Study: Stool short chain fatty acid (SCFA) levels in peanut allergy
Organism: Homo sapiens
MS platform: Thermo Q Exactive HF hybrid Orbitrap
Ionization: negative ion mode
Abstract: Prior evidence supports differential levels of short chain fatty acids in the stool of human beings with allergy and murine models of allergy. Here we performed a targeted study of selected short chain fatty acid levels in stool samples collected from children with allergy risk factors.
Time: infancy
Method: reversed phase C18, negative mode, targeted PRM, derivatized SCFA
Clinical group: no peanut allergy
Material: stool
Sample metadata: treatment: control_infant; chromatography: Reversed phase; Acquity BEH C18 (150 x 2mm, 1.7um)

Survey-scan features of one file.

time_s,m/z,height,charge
550,479.073,3.0e4,1
550,333.121,1.2e4,-
550,267.887,5.9e3,-
550,264.910,5.9e3,-
550,425.086,1.4e4,-
550,482.878,6.7e3,-
550,415.138,5.3e3,-
550,160.935,1.3e4,-
550,365.147,6.9e3,-
550,284.932,5.5e3,-
550,191.071,7.5e3,-
550,387.172,5.2e3,-
551,334.881,6.4e3,-
551,408.225,1.2e4,-
551,460.858,5.2e3,-
551,209.085,1.6e4,-
551,487.238,7.5e3,-
551,166.907,6.1e3,-
551,391.897,5.4e3,-
551,194.966,5.1e3,-
552,174.926,8.3e3,-
552,207.976,5.7e3,-
552,183.913,5.5e3,-
552,174.914,2.2e4,-
552,187.941,1.3e4,-
552,152.925,8.0e3,-
552,164.046,7.5e3,-
552,193.926,6.8e3,-
552,271.902,6.2e3,-
552,316.875,5.8e3,-
552,323.939,5.5e3,-
552,300.920,5.0e3,-
552,375.087,2.0e4,-
552,402.106,1.7e4,-
552,189.921,1.6e4,-
552,176.817,1.4e4,-
552,475.086,8.1e3,-
552,340.108,6.6e3,-
552,377.084,6.2e3,-
552,366.888,5.7e3,-
552,314.874,1.4e4,-
552,339.912,8.8e3,-
553,219.950,1.5e4,-
553,181.017,8.1e3,-
553,398.887,1.0e4,-
553,463.897,7.7e3,-
553,489.872,6.2e3,-
554,235.862,1.6e4,-
554,448.042,3.0e4,-
554,180.929,1.2e4,-
555,345.086,3.0e4,-
555,329.193,2.9e4,-
555,174.996,2.5e4,-
555,346.047,2.2e4,-
555,304.143,3.1e4,-
555,309.154,2.9e4,-
555,456.076,2.4e4,-
555,382.052,2.2e4,-
555,337.058,2.1e4,-
555,388.089,2.1e4,-
556,208.934,3.1e4,-
556,174.997,2.5e4,-
556,229.165,2.5e4,-
556,232.932,2.4e4,-
556,284.132,2.4e4,-
556,297.901,2.3e4,-
556,375.119,2.3e4,-
556,349.209,2.1e4,-
556,174.915,1.6e4,-
556,370.887,1.6e4,-
556,369.906,2.9e4,-
556,479.212,2.8e4,-
556,343.138,2.2e4,-
556,395.909,1.4e4,-
556,415.074,3.0e4,-
557,154.995,2.1e4,-
557,181.931,2.0e4,-
557,289.154,3.1e4,-
557,278.119,2.2e4,-
557,241.136,2.7e4,-
557,442.895,2.1e4,-
557,235.990,1.4e4,-
557,163.941,9.1e3,-
558,372.023,2.0e4,-
558,361.873,1.8e4,-
558,341.045,1.7e4,-
558,257.919,1.3e4,-
558,286.970,1.5e4,-
558,337.890,1.1e4,-
558,176.817,1.5e4,-
558,399.921,1.2e4,-
558,385.940,1.3e4,-
558,293.885,1.2e4,-
558,289.891,7.4e3,-
558,191.071,6.5e3,-
558,199.002,5.8e3,-
559,277.877,1.1e4,-
559,366.931,7.5e3,-
559,191.930,7.4e3,-
559,273.924,7.2e3,-
559,178.815,1.8e4,-
559,233.947,1.6e4,-
559,164.956,1.4e4,-
559,327.974,1.2e4,-
559,222.886,7.0e3,-
559,209.919,6.2e3,-
559,225.916,5.7e3,-
559,253.955,1.9e4,-
559,180.899,1.7e4,-
559,190.947,1.7e4,-
559,318.074,1.5e4,-
559,204.966,1.0e4,-
559,221.903,8.6e3,-
559,321.904,8.2e3,-
559,447.188,7.7e3,-
559,342.948,6.1e3,-
559,366.888,6.0e3,-
559,420.860,5.3e3,-
559,274.886,5.3e3,-
560,199.899,7.3e3,-
560,234.158,5.3e3,-
560,324.859,6.9e3,-
560,207.837,1.6e4,-
560,152.925,6.0e3,-
560,325.907,5.5e3,-
560,469.227,9.7e3,-
560,354.897,6.1e3,-
560,174.916,5.4e3,-
561,261.851,1.9e4,-
561,249.919,6.0e3,-
561,438.875,5.6e3,-
561,191.931,5.6e3,-
561,294.986,1.0e4,-
561,317.893,5.3e3,-
561,326.188,3.1e4,-
561,420.842,2.2e4,1
561,205.839,1.6e4,-
561,325.902,1.1e4,-
561,265.911,6.2e3,-
561,273.171,5.9e3,-
561,391.897,5.2e3,-
562,160.935,1.7e4,-
562,173.081,9.4e3,-
562,356.941,5.6e3,-
562,215.868,2.9e4,-
562,217.928,1.7e4,-
562,307.891,1.2e4,-
562,154.990,1.0e4,-
562,162.019,8.5e3,-
562,199.899,8.2e3,-
562,295.882,5.9e3,-
562,377.844,7.1e3,-
562,215.930,2.0e4,-
562,263.890,5.9e3,-
562,248.891,5.1e3,-
563,250.145,8.2e3,-
563,316.875,5.2e3,-
563,197.940,7.5e3,-
563,217.865,2.0e4,-
563,369.096,2.0e4,-
563,241.883,1.1e4,-
563,402.187,9.5e3,-
563,339.912,9.3e3,-
563,209.834,7.0e3,-
563,432.092,6.1e3,-
563,405.073,5.7e3,-
563,321.157,5.0e3,-
563,304.058,5.0e3,-
563,342.214,2.3e4,-
563,345.085,1.4e4,-
563,403.879,1.0e4,-
563,171.019,6.3e3,-
563,462.880,5.3e3,-
564,235.991,1.1e4,-
564,245.230,6.5e3,-
564,336.084,5.5e3,-
564,208.061,1.1e4,-
564,429.860,9.9e3,-
564,298.157,8.9e3,-
564,164.046,7.1e3,-
564,321.943,6.1e3,-
564,360.975,5.3e3,-
564,362.876,1.9e4,-
564,332.078,1.5e4,-
564,247.924,1.5e4,-
564,324.883,8.4e3,-
564,405.877,7.3e3,-
564,185.006,5.2e3,-
564,467.055,5.2e3,-
565,445.074,2.6e4,1
565,461.039,5.7e3,-
565,476.003,5.7e3,-
565,274.961,5.2e3,-
565,265.851,9.8e3,-
565,244.940,7.7e3,-
565,484.160,7.6e3,-
565,204.937,5.5e3,-
565,199.899,7.7e3,-
565,351.901,5.4e3,-
566,431.133,1.1e4,-
